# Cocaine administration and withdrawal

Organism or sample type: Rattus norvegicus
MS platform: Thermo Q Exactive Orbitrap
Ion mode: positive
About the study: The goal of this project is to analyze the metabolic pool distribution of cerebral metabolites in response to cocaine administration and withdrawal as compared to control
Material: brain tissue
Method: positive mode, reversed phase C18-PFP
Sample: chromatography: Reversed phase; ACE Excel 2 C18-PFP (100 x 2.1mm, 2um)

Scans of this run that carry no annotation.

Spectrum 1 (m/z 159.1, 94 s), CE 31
strong (>30%): 99.1 100.1
medium (5-30%): 141.2 117.1

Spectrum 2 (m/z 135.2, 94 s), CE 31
strong (>30%): 89.1

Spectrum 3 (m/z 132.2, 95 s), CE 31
strong (>30%): 86.2

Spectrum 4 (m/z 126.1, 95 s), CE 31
strong (>30%): 109.2

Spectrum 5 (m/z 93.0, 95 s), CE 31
strong (>30%): 75.1
medium (5-30%): 57.1

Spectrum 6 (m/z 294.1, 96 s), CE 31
strong (>30%): 276.1

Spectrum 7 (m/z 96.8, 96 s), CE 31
strong (>30%): 79.2 69.2
medium (5-30%): 55.1 67.1
weak (<5%): 81.2 68.1

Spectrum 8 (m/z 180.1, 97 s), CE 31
strong (>30%): 137.1 180.2 163.2 162.2
medium (5-30%): 135.0 110.1 134.2 133.3 150.8 138.2 161.2 165.3

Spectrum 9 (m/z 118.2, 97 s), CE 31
strong (>30%): 72.1

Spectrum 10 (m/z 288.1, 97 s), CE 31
strong (>30%): 270.1

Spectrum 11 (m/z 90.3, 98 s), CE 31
strong (>30%): 72.1 62.0
medium (5-30%): 61.4 73.1
weak (<5%): 90.2

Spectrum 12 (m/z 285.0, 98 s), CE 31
strong (>30%): 153.2
